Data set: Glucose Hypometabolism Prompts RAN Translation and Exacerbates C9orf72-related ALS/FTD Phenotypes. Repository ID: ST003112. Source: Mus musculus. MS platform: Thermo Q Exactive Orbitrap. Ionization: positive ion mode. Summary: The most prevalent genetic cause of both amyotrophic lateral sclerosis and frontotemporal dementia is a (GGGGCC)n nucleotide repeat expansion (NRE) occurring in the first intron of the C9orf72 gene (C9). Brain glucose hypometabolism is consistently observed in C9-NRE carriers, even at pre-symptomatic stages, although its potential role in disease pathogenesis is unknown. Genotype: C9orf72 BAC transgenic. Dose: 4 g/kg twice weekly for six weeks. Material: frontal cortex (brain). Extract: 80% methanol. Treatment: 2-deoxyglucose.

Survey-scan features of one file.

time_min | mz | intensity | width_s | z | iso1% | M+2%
0.08 | 83.060 | 3.2e6 | 5 | - | - | -
0.50 | 83.060 | 4.0e6 | 19 | - | - | -
0.62 | 83.060 | 3.7e6 | 18 | - | - | -
0.62 | 118.086 | 6.9e5 | 26 | - | - | -
0.73 | 81.045 | 1.7e6 | 10 | - | - | -
0.85 | 81.045 | 1.6e6 | 14 | - | - | -
0.87 | 83.060 | 3.6e6 | 12 | - | - | -
1.03 | 81.045 | 1.4e6 | 8 | - | - | -
1.05 | 83.060 | 3.3e6 | 11 | - | - | -
1.21 | 81.045 | 1.6e6 | 11 | - | - | -
1.28 | 83.060 | 3.4e6 | 5 | - | - | -
1.48 | 83.060 | 3.5e6 | 7 | - | - | -
1.53 | 83.060 | 3.3e6 | 7 | - | - | -
1.60 | 81.045 | 1.7e6 | 10 | - | - | -
1.89 | 83.060 | 5.7e6 | 19 | - | - | -
1.91 | 393.284 | 4.3e6 | 14 | 1 | 23 | 3
1.91 | 376.258 | 7.6e5 | 14 | 1 | 23 | -
1.91 | 581.700 | 7.4e5 | 13 | 3 | 91 | -
1.93 | 567.025 | 1.0e6 | 12 | 3 | 71 | -
1.96 | 83.060 | 6.5e6 | 10 | - | - | -
1.96 | 643.403 | 3.2e6 | 16 | 2 | 58 | -
1.96 | 687.429 | 2.3e6 | 14 | 2 | 70 | -
1.96 | 508.324 | 2.2e6 | 12 | 3 | 66 | -
1.96 | 493.648 | 2.2e6 | 13 | 3 | 64 | -
1.96 | 709.442 | 2.1e6 | 13 | 2 | 69 | -
1.96 | 478.973 | 2.0e6 | 13 | 3 | 73 | -
1.96 | 522.999 | 1.9e6 | 13 | 3 | 66 | -
1.96 | 731.455 | 1.7e6 | 14 | 2 | 74 | -
1.96 | 464.298 | 1.6e6 | 13 | 3 | 73 | -
1.96 | 537.674 | 1.5e6 | 12 | 3 | 70 | -
1.96 | 753.468 | 1.5e6 | 14 | 2 | 78 | -
1.96 | 552.350 | 1.3e6 | 12 | 3 | 74 | -
1.96 | 775.481 | 1.2e6 | 16 | 2 | 75 | -
1.96 | 797.494 | 7.9e5 | 13 | 2 | 77 | -
1.98 | 621.390 | 2.7e6 | 13 | 2 | 61 | -
1.98 | 665.416 | 2.6e6 | 14 | 2 | 67 | -
1.98 | 599.377 | 2.4e6 | 14 | 2 | 58 | -
1.98 | 577.364 | 2.1e6 | 14 | 2 | 59 | -
1.98 | 533.339 | 1.0e6 | 17 | 2 | 56 | -
1.98 | 449.622 | 9.2e5 | 13 | 3 | 60 | -
2.00 | 555.352 | 1.5e6 | 16 | 2 | 58 | -
2.02 | 205.143 | 8.4e5 | 10 | 1 | 10 | -
2.02 | 511.326 | 7.2e5 | 18 | 2 | 59 | -
2.06 | 288.288 | 2.7e6 | 21 | 1 | 19 | 2
2.06 | 233.174 | 7.2e5 | 12 | 1 | 13 | -
2.09 | 266.159 | 8.2e5 | 9 | 1 | 10 | -
2.09 | 309.226 | 8.2e5 | 12 | 1 | 18 | -
2.09 | 249.132 | 7.9e5 | 9 | 1 | 13 | -
2.11 | 326.252 | 8.5e5 | 12 | 1 | 17 | -
2.13 | 163.132 | 3.1e6 | 16 | - | - | -
2.13 | 239.088 | 2.7e6 | 9 | 1 | 11 | -
2.13 | 81.045 | 1.9e6 | 98 | - | - | -
2.13 | 217.106 | 1.4e6 | 12 | 1 | 11 | -
2.13 | 234.133 | 1.1e6 | 13 | 1 | 10 | -
2.15 | 95.060 | 7.8e5 | 109 | - | - | -
2.17 | 251.184 | 8.7e6 | 10 | 1 | 13 | 1
2.17 | 273.166 | 1.4e6 | 12 | 1 | 14 | -
2.17 | 268.211 | 9.0e5 | 10 | 1 | 14 | -
2.19 | 83.060 | 5.5e6 | 5 | 1 | 5 | -
2.19 | 163.132 | 3.2e6 | 170 | - | - | -
2.26 | 476.305 | 9.6e5 | 12 | 1 | 25 | 6
2.30 | 432.279 | 1.4e6 | 12 | 1 | 20 | 4
2.33 | 193.143 | 2.5e6 | 9 | 1 | 9 | -
2.33 | 388.253 | 2.2e6 | 11 | 1 | 17 | 3
2.33 | 210.169 | 1.1e6 | 9 | 1 | 9 | -
2.39 | 344.227 | 3.1e6 | 11 | 1 | 15 | 2
2.46 | 300.200 | 2.6e6 | 9 | 1 | 13 | 2
2.48 | 283.174 | 6.7e5 | 9 | 1 | 12 | -
2.57 | 256.174 | 2.4e6 | 8 | 1 | 10 | 1
2.57 | 239.148 | 2.2e6 | 9 | 1 | 11 | 2
2.62 | 192.159 | 7.5e5 | 13 | 1 | 10 | -
2.71 | 114.091 | 3.0e6 | 17 | 1 | 7 | -
2.73 | 195.122 | 6.8e6 | 8 | 1 | 9 | -
2.73 | 83.060 | 4.1e6 | 16 | - | - | -
2.73 | 212.148 | 1.6e6 | 8 | 1 | 9 | -
2.73 | 124.075 | 1.6e6 | 9 | 1 | 7 | -
2.73 | 217.104 | 9.2e5 | 8 | 1 | 7 | -
2.80 | 138.091 | 2.5e6 | 9 | 1 | 9 | -
2.82 | 198.052 | 9.4e5 | 8 | 1 | 5 | -
2.82 | 239.078 | 8.4e5 | 8 | 1 | 8 | -
2.86 | 189.073 | 1.3e6 | 7 | 1 | 6 | -
2.93 | 151.096 | 8.2e6 | 7 | 1 | 6 | -
2.93 | 168.122 | 3.9e6 | 7 | 1 | 6 | -
2.93 | 173.078 | 1.5e6 | 7 | 1 | 7 | -
2.93 | 130.086 | 6.9e5 | 11 | 1 | 5 | -
2.95 | 533.324 | 2.1e6 | 9 | 1 | 28 | 3
2.95 | 264.231 | 7.2e5 | 20 | 1 | 20 | -
2.97 | 247.166 | 2.0e6 | 11 | 1 | 12 | -
2.97 | 124.087 | 9.7e5 | 11 | 1 | 7 | -
3.04 | 155.117 | 6.4e5 | 27 | 1 | 9 | -
3.24 | 118.086 | 7.2e5 | 246 | - | - | -
3.28 | 83.060 | 4.1e6 | 5 | - | - | -
3.42 | 83.060 | 4.8e6 | 11 | - | - | -
3.42 | 171.149 | 1.3e6 | 749 | - | - | -
3.42 | 164.081 | 8.5e5 | 11 | 1 | 11 | -
3.46 | 83.060 | 4.7e6 | 7 | - | - | -
3.55 | 123.055 | 7.2e7 | 17 | 1 | 0 | -
3.55 | 124.058 | 5.0e6 | 17 | 1 | 3 | -
3.59 | 161.091 | 7.5e5 | 24 | 1 | 8 | -
3.63 | 153.065 | 2.2e6 | 19 | 1 | 7 | -
3.70 | 96.044 | 1.3e6 | 10 | 1 | 6 | -
3.70 | 95.060 | 7.4e5 | 98 | - | - | -
3.72 | 81.045 | 1.7e6 | 10 | - | - | -
3.85 | 83.060 | 3.8e6 | 7 | - | - | -
3.87 | 222.184 | 1.2e6 | 39 | - | - | -
3.96 | 81.045 | 1.7e6 | 19 | - | - | -
4.01 | 250.092 | 7.3e5 | 20 | 1 | 11 | -
4.08 | 83.060 | 3.7e6 | 7 | - | - | -
4.12 | 81.045 | 1.6e6 | 7 | - | - | -
4.19 | 208.169 | 1.8e6 | 28 | 1 | 14 | 1
4.23 | 81.045 | 1.6e6 | 16 | - | - | -
4.28 | 83.060 | 3.7e6 | 11 | - | - | -
4.44 | 246.169 | 2.3e6 | 32 | 1 | 13 | -
4.53 | 150.054 | 6.7e5 | 16 | 1 | 8 | -
4.55 | 168.065 | 2.2e6 | 15 | 1 | 9 | -
4.57 | 83.060 | 3.8e6 | 7 | - | - | -
4.64 | 130.159 | 1.3e7 | 23 | 1 | 0 | -
4.64 | 81.045 | 1.6e6 | 8 | - | - | -
4.64 | 131.162 | 1.1e6 | 23 | - | - | -
4.77 | 199.080 | 8.1e5 | 12 | 1 | 5 | -
4.77 | 118.122 | 6.6e5 | 17 | 1 | 6 | -
4.79 | 130.086 | 6.9e5 | 40 | - | - | -
4.82 | 83.060 | 4.1e6 | 5 | - | - | -
4.88 | 257.098 | 6.7e6 | 15 | 1 | 11 | 1
4.90 | 81.045 | 1.7e6 | 17 | - | - | -
4.93 | 252.143 | 4.8e6 | 15 | 1 | 11 | 2
4.93 | 83.060 | 4.3e6 | 5 | - | - | -
4.93 | 235.117 | 3.8e6 | 13 | 1 | 10 | 1
4.93 | 217.106 | 3.3e6 | 13 | 1 | 10 | 1
4.93 | 173.080 | 1.2e6 | 15 | 1 | 8 | -
4.95 | 247.166 | 1.2e6 | 187 | 1 | 13 | -
4.95 | 124.087 | 6.5e5 | 94 | - | - | -
5.06 | 123.055 | 2.0e6 | 8 | - | - | -
5.10 | 83.060 | 5.9e6 | 17 | - | - | -
5.12 | 232.153 | 8.7e6 | 15 | 1 | 12 | 1
5.12 | 150.112 | 6.6e6 | 6 | 1 | 6 | -
5.14 | 118.086 | 7.9e5 | 10 | - | - | -
5.22 | 290.084 | 1.3e6 | 5 | - | - | -
5.24 | 479.190 | 2.2e6 | 21 | 1 | 20 | -
5.24 | 268.115 | 1.9e6 | 19 | 1 | 11 | -
5.24 | 160.133 | 7.0e5 | 14 | - | - | -
5.26 | 180.138 | 7.0e6 | 39 | 1 | 13 | -
5.26 | 268.083 | 8.6e5 | 18 | - | - | -
5.26 | 187.053 | 7.7e5 | 15 | - | - | -
5.28 | 543.184 | 6.8e5 | 18 | 1 | 26 | -
5.30 | 268.103 | 3.4e8 | 20 | 1 | 11 | 1
5.30 | 83.060 | 4.0e6 | 13 | - | - | -
5.34 | 183.048 | 8.9e5 | 13 | 1 | 8 | -
5.36 | 236.164 | 2.7e6 | 26 | - | - | -
5.42 | 172.132 | 1.5e6 | 13 | 1 | 9 | 6
5.42 | 137.058 | 6.6e5 | 11 | - | - | -
5.46 | 83.060 | 4.8e6 | 6 | - | - | -
5.48 | 136.061 | 4.6e7 | 16 | 1 | 0 | -
5.48 | 137.058 | 8.7e5 | 9 | 1 | 5 | -
5.48 | 177.088 | 6.5e5 | 18 | 1 | 9 | -
5.50 | 137.065 | 2.6e6 | 15 | 1 | 2 | -
5.50 | 113.071 | 1.0e6 | 12 | - | - | -
5.52 | 118.086 | 8.6e5 | 23 | - | - | -
5.56 | 163.132 | 2.8e6 | 76 | - | - | -
5.56 | 114.091 | 1.2e6 | 11 | - | - | -
5.58 | 118.086 | 7.8e5 | 20 | - | - | -
5.67 | 172.119 | 1.5e6 | 9 | - | - | -
5.67 | 130.086 | 9.6e5 | 8 | - | - | -
5.67 | 114.061 | 6.3e5 | 5 | - | - | -
5.69 | 102.127 | 2.5e6 | 5 | - | - | -
5.71 | 136.048 | 1.8e6 | 14 | 1 | 4 | -
5.73 | 114.066 | 9.7e7 | 15 | 1 | 0 | -
5.73 | 227.124 | 2.6e7 | 13 | 1 | 9 | -
5.73 | 115.069 | 4.6e6 | 15 | 1 | 2 | -
5.73 | 147.120 | 1.4e6 | 17 | 1 | 3 | -
5.73 | 115.063 | 1.1e6 | 15 | 1 | 7 | -
5.75 | 146.117 | 1.8e7 | 17 | 1 | 0 | 1
5.75 | 172.119 | 1.8e6 | 8 | 1 | 6 | -
5.77 | 130.086 | 1.4e6 | 14 | 1 | 7 | -
5.77 | 114.070 | 6.6e5 | 15 | 1 | 10 | 51
5.82 | 102.127 | 8.4e6 | 8 | 1 | 0 | -
5.92 | 218.138 | 1.0e7 | 13 | 1 | 11 | 1
5.92 | 83.060 | 4.2e6 | 8 | - | - | -
5.92 | 158.117 | 2.3e6 | 6 | - | - | -
5.97 | 102.127 | 7.1e6 | 9 | - | - | -
5.99 | 158.117 | 2.9e6 | 9 | 1 | 8 | -
6.03 | 241.154 | 5.4e6 | 19 | 1 | 13 | 1
6.03 | 340.135 | 3.5e6 | 11 | 1 | 11 | 1
6.03 | 443.039 | 1.5e6 | 10 | 1 | 13 | 17
6.03 | 421.057 | 9.8e5 | 11 | 1 | 16 | 17
6.03 | 234.076 | 6.2e5 | 13 | 1 | 6 | -
6.05 | 104.070 | 6.2e5 | 21 | - | - | -
6.11 | 291.043 | 9.6e6 | 11 | 1 | 7 | 9
6.11 | 166.122 | 9.8e5 | 37 | - | - | -
6.11 | 118.086 | 9.2e5 | 23 | - | - | -
6.13 | 269.061 | 5.3e6 | 11 | 1 | 8 | 8
6.13 | 83.060 | 4.3e6 | 18 | - | - | -
6.13 | 229.154 | 3.3e6 | 14 | 1 | 12 | -
6.13 | 307.017 | 1.2e6 | 11 | 1 | 10 | 12
6.13 | 327.114 | 1.1e6 | 11 | 1 | 11 | 8
6.13 | 171.112 | 1.0e6 | 100 | - | - | -
6.13 | 252.035 | 6.4e5 | 10 | 1 | 7 | 10
6.13 | 251.051 | 6.2e5 | 10 | 1 | 8 | 10
6.15 | 203.124 | 3.7e6 | 9 | 1 | 6 | -
6.18 | 238.104 | 6.1e6 | 8 | 1 | 9 | 2
6.18 | 102.066 | 3.1e6 | 10 | 1 | 3 | -
6.18 | 114.091 | 1.1e6 | 36 | - | - | -
6.18 | 116.107 | 9.9e5 | 11 | - | - | -
6.18 | 138.042 | 7.1e5 | 5 | - | - | -
6.20 | 139.050 | 1.5e6 | 11 | 1 | 7 | -
6.24 | 83.060 | 4.5e6 | 6 | - | - | -
6.24 | 271.073 | 6.3e5 | 12 | 1 | 15 | -
6.28 | 137.045 | 6.6e7 | 16 | 1 | 6 | -
6.28 | 200.053 | 4.0e6 | 19 | 1 | 8 | -
6.28 | 138.042 | 9.3e5 | 6 | 1 | 5 | -
6.30 | 195.098 | 1.9e6 | 19 | 1 | 7 | -
6.30 | 178.072 | 1.3e6 | 15 | - | - | -
6.30 | 116.107 | 1.2e6 | 16 | 1 | 6 | -
6.32 | 159.027 | 1.5e7 | 19 | 1 | 5 | -
6.32 | 295.065 | 8.0e6 | 14 | 1 | 10 | 1
6.32 | 175.001 | 4.7e6 | 19 | 1 | 6 | 8
6.32 | 273.083 | 1.1e6 | 12 | 1 | 10 | -
6.36 | 127.123 | 1.2e6 | 14 | 1 | 8 | -
6.43 | 200.034 | 8.8e5 | 19 | - | - | -
6.45 | 178.122 | 4.1e6 | 29 | 1 | 12 | 1
6.45 | 182.081 | 1.3e6 | 15 | 1 | 9 | -
6.45 | 121.072 | 6.5e5 | 8 | - | - | -
6.45 | 95.060 | 6.3e5 | 82 | - | - | -
6.49 | 83.060 | 3.4e6 | 8 | - | - | -
6.49 | 163.132 | 2.9e6 | 30 | - | - | -
6.53 | 114.091 | 1.1e6 | 28 | - | - | -
6.55 | 144.101 | 2.4e6 | 14 | 1 | 7 | -
6.58 | 130.159 | 1.5e6 | 92 | - | - | -
6.58 | 197.136 | 6.6e5 | 37 | - | - | -
6.64 | 262.164 | 6.3e6 | 10 | 1 | 13 | 1
6.64 | 186.098 | 3.3e6 | 11 | 1 | 6 | -
6.64 | 114.066 | 2.7e6 | 14 | 1 | 4 | -
6.66 | 196.080 | 6.4e6 | 10 | 1 | 5 | -
6.66 | 174.098 | 8.8e5 | 9 | 1 | 5 | -
6.68 | 166.086 | 5.0e7 | 11 | 1 | 10 | -
6.68 | 120.080 | 1.1e7 | 11 | 1 | 9 | -
6.70 | 185.064 | 3.3e6 | 10 | 1 | 4 | -
6.70 | 207.112 | 1.5e6 | 11 | 1 | 14 | -
6.70 | 268.103 | 9.8e5 | 25 | 1 | 11 | -
6.72 | 118.122 | 3.9e6 | 14 | 1 | 7 | -
6.72 | 76.075 | 1.9e6 | 11 | 1 | 3 | -
6.72 | 114.091 | 1.1e6 | 5 | - | - | -
6.72 | 105.042 | 8.2e5 | 74 | - | - | -
6.74 | 196.133 | 5.6e6 | 39 | - | - | -
6.74 | 136.075 | 3.4e6 | 17 | 1 | 9 | -
6.76 | 86.096 | 7.2e5 | 5 | - | - | -
6.80 | 152.106 | 2.2e6 | 20 | 1 | 10 | -
6.80 | 204.130 | 1.4e6 | 13 | - | - | -
6.84 | 204.122 | 3.0e8 | 15 | 1 | 10 | 1
6.84 | 227.085 | 3.1e7 | 13 | 1 | 5 | 1
6.84 | 243.059 | 2.4e6 | 15 | 1 | 4 | 6
6.84 | 205.120 | 9.0e5 | 11 | - | - | -
6.84 | 228.082 | 6.6e5 | 13 | - | - | -
6.87 | 205.104 | 5.8e6 | 13 | 1 | 5 | -
6.87 | 86.096 | 2.0e6 | 12 | 1 | 6 | -
6.89 | 173.128 | 1.2e6 | 12 | 1 | 9 | -
6.89 | 204.109 | 7.6e5 | 13 | - | - | -
6.91 | 132.101 | 3.1e7 | 13 | 1 | 0 | -
6.91 | 83.060 | 5.1e6 | 29 | - | - | -
6.91 | 133.105 | 1.9e6 | 13 | 1 | 2 | -
6.97 | 495.165 | 8.5e5 | 7 | 1 | 21 | -
7.01 | 291.069 | 6.0e6 | 11 | 1 | 13 | 1
7.01 | 332.095 | 1.4e6 | 11 | 1 | 15 | -
7.01 | 130.159 | 1.2e6 | 13 | - | - | -
7.01 | 191.048 | 7.6e5 | 11 | - | - | -
7.03 | 119.089 | 3.6e6 | 11 | 1 | 3 | -
7.03 | 307.043 | 1.8e6 | 17 | 1 | 11 | 6
7.05 | 423.133 | 3.1e6 | 16 | 1 | 16 | 3
7.05 | 327.140 | 2.8e6 | 10 | 1 | 12 | -
7.05 | 123.055 | 1.5e6 | 26 | - | - | -
7.05 | 138.042 | 7.8e5 | 6 | - | - | -
7.07 | 118.086 | 6.5e7 | 11 | 1 | 0 | -
7.07 | 176.139 | 6.4e6 | 11 | 1 | 8 | -
7.07 | 559.149 | 2.1e6 | 14 | 1 | 22 | 6
7.07 | 178.072 | 9.4e5 | 13 | 1 | 10 | -
7.09 | 137.045 | 5.0e7 | 13 | 1 | 6 | -
7.09 | 269.087 | 2.9e7 | 13 | 1 | 11 | 1
7.09 | 119.089 | 3.4e6 | 8 | 1 | 3 | -
7.11 | 220.117 | 3.3e6 | 13 | 1 | 9 | -
7.11 | 163.132 | 3.1e6 | 33 | - | - | -
7.11 | 212.127 | 1.1e6 | 14 | 1 | 13 | -
7.13 | 537.167 | 4.3e6 | 12 | 1 | 24 | 4
7.13 | 155.046 | 1.4e6 | 8 | - | - | -
7.15 | 196.080 | 2.4e6 | 29 | - | - | -
7.15 | 151.086 | 2.0e6 | 17 | 1 | 8 | -
7.15 | 81.044 | 1.4e6 | 18 | - | - | -
7.15 | 133.066 | 1.0e6 | 6 | - | - | -
7.17 | 401.151 | 6.5e6 | 12 | 1 | 15 | 3
7.19 | 155.053 | 2.0e8 | 8 | - | - | -
7.19 | 171.027 | 1.6e7 | 7 | - | - | -
7.19 | 248.148 | 3.9e6 | 12 | 1 | 12 | -
7.19 | 114.091 | 1.1e6 | 17 | - | - | -
7.23 | 90.066 | 3.0e7 | 7 | 1 | 2 | -
7.23 | 157.057 | 9.4e5 | 23 | - | - | -
7.23 | 174.123 | 8.8e5 | 13 | 1 | 5 | -
7.23 | 73.039 | 8.0e5 | 7 | - | - | -
7.25 | 133.072 | 3.2e8 | 13 | 1 | 0 | 1
7.25 | 265.136 | 1.6e7 | 11 | 1 | 6 | 1
7.25 | 134.075 | 1.1e7 | 13 | 1 | 1 | -
7.25 | 286.085 | 5.4e6 | 11 | 2 | 20 | -
7.25 | 134.068 | 4.5e6 | 13 | 1 | 4 | -
7.25 | 420.125 | 1.0e6 | 9 | 2 | 33 | -
7.25 | 352.117 | 9.5e5 | 11 | - | - | -
7.25 | 354.092 | 8.0e5 | 9 | 2 | 26 | -
7.27 | 155.053 | 2.1e8 | 6 | - | - | -
7.27 | 171.027 | 1.6e7 | 6 | - | - | -
7.27 | 218.077 | 1.5e7 | 11 | 1 | 1 | 2
7.27 | 102.066 | 7.8e6 | 15 | 1 | 4 | -
7.27 | 156.050 | 3.3e6 | 24 | - | - | -
7.27 | 152.045 | 2.0e6 | 11 | - | - | -
7.27 | 172.558 | 1.7e6 | 9 | - | - | -
7.27 | 218.579 | 1.4e6 | 9 | 2 | 15 | -
7.27 | 144.056 | 8.3e5 | 8 | - | - | -
7.27 | 220.064 | 8.1e5 | 11 | 2 | 16 | -
7.29 | 133.077 | 2.1e6 | 14 | - | - | -
7.29 | 191.124 | 1.6e6 | 25 | 1 | 6 | -
7.29 | 138.054 | 1.5e6 | 4 | - | - | -
7.31 | 90.066 | 3.1e7 | 8 | 1 | 2 | -
7.31 | 257.588 | 8.7e5 | 9 | - | - | -
7.33 | 287.117 | 2.2e7 | 23 | 1 | 6 | -
7.33 | 156.057 | 7.1e6 | 24 | - | - | -
7.33 | 173.025 | 1.4e6 | 18 | - | - | -
7.33 | 155.062 | 6.8e5 | 21 | - | - | -
7.33 | 301.090 | 6.7e5 | 8 | - | - | -
7.35 | 224.077 | 1.5e6 | 8 | - | - | -
7.35 | 155.047 | 1.4e6 | 19 | - | - | -
7.37 | 233.082 | 2.3e6 | 8 | - | - | -
7.37 | 130.049 | 6.7e5 | 11 | - | - | -
7.39 | 162.075 | 1.2e7 | 12 | 1 | 6 | 1
7.39 | 130.159 | 1.3e6 | 6 | - | - | -
7.39 | 136.061 | 9.2e5 | 32 | - | - | -
7.39 | 363.103 | 7.9e5 | 21 | 1 | 11 | -
7.41 | 138.054 | 6.6e6 | 8 | 1 | 7 | -
7.41 | 83.060 | 4.0e6 | 14 | - | - | -
7.43 | 145.071 | 4.7e6 | 13 | 1 | 4 | -
7.43 | 163.082 | 1.4e6 | 11 | 1 | 5 | -
7.45 | 185.064 | 8.3e6 | 12 | 1 | 4 | 1
7.45 | 317.128 | 1.4e6 | 12 | 1 | 7 | -
7.45 | 81.044 | 1.3e6 | 55 | - | - | -
7.45 | 136.061 | 8.0e5 | 5 | - | - | -
7.47 | 299.117 | 4.7e6 | 17 | 1 | 7 | -
7.49 | 245.160 | 5.0e6 | 12 | 1 | 10 | -
7.49 | 171.076 | 1.5e6 | 11 | 1 | 8 | -
7.49 | 112.050 | 8.4e5 | 5 | - | - | -
7.51 | 277.136 | 4.9e6 | 16 | 1 | 7 | 1
7.51 | 83.060 | 3.8e6 | 6 | - | - | -
7.51 | 148.133 | 2.3e6 | 15 | 1 | 8 | -
7.51 | 138.091 | 1.3e6 | 15 | 1 | 9 | -
7.53 | 136.061 | 8.6e5 | 12 | - | - | -
7.57 | 141.065 | 7.7e6 | 11 | 1 | 6 | -
7.59 | 163.132 | 3.3e6 | 32 | - | - | -
7.59 | 114.091 | 1.1e6 | 12 | - | - | -
7.59 | 204.133 | 6.9e5 | 14 | - | - | -
7.61 | 266.074 | 7.1e5 | 11 | 1 | 10 | -
7.63 | 205.097 | 6.1e6 | 11 | - | - | -
7.63 | 244.092 | 6.0e6 | 11 | 1 | 10 | 1
7.63 | 112.050 | 2.9e6 | 11 | 1 | 5 | -
7.63 | 188.070 | 2.8e6 | 14 | 1 | 13 | -
7.63 | 487.176 | 7.1e5 | 9 | 1 | 24 | -
7.65 | 130.159 | 1.4e6 | 20 | - | - | -
7.65 | 144.982 | 9.2e5 | 22 | 1 | 5 | -
7.65 | 367.142 | 6.8e5 | 14 | 1 | 18 | -
7.67 | 150.058 | 2.1e7 | 10 | 1 | 6 | 4
7.67 | 133.031 | 1.8e6 | 7 | 1 | 5 | 5
7.69 | 171.112 | 1.0e6 | 52 | 1 | 10 | -
7.69 | 104.070 | 7.5e5 | 9 | - | - | -
7.73 | 136.061 | 8.4e5 | 12 | - | - | -
7.75 | 74.096 | 9.5e5 | 18 | - | - | -
7.77 | 83.060 | 4.4e6 | 23 | - | - | -
7.79 | 114.091 | 1.2e6 | 6 | - | - | -
7.81 | 227.085 | 1.1e8 | 25 | 1 | 5 | 1
7.81 | 263.156 | 3.5e6 | 14 | 1 | 8 | -
7.81 | 73.039 | 8.3e5 | 6 | - | - | -
7.83 | 282.118 | 2.5e6 | 18 | 1 | 11 | -
7.83 | 203.138 | 1.5e6 | 12 | 1 | 11 | 5
7.85 | 205.104 | 2.1e8 | 13 | 1 | 6 | 1
7.85 | 409.200 | 8.3e6 | 11 | 1 | 9 | 2
7.85 | 206.101 | 4.8e6 | 13 | 1 | 3 | -
7.85 | 146.075 | 2.6e6 | 13 | 1 | 11 | -
7.85 | 102.066 | 1.5e6 | 16 | 1 | 4 | -
7.85 | 146.069 | 7.9e5 | 14 | 1 | 4 | -
7.85 | 74.096 | 7.8e5 | 8 | - | - | -
7.87 | 145.071 | 5.9e7 | 13 | 1 | 0 | 1
7.87 | 243.059 | 1.7e7 | 18 | 1 | 6 | 7
7.87 | 116.045 | 3.4e6 | 13 | 1 | 3 | -
7.87 | 431.182 | 3.2e6 | 19 | 1 | 10 | -
7.87 | 212.094 | 2.4e6 | 100 | - | - | -
7.87 | 228.082 | 2.4e6 | 25 | - | - | -
7.87 | 224.077 | 1.8e6 | 14 | - | - | -
7.87 | 130.086 | 1.1e6 | 6 | - | - | -
7.87 | 326.125 | 9.3e5 | 16 | 2 | 21 | -
7.87 | 227.076 | 7.1e5 | 23 | - | - | -
7.89 | 349.168 | 1.6e6 | 16 | - | - | -
7.89 | 303.071 | 1.0e6 | 20 | 1 | 7 | -
7.89 | 227.097 | 6.4e5 | 23 | - | - | -
7.91 | 130.159 | 1.4e6 | 45 | - | - | -
7.91 | 148.096 | 7.4e5 | 15 | 1 | 8 | -
7.95 | 130.086 | 1.4e6 | 9 | 1 | 5 | -
7.95 | 136.061 | 8.0e5 | 5 | - | - | -
7.95 | 227.074 | 7.8e5 | 24 | 1 | 6 | -
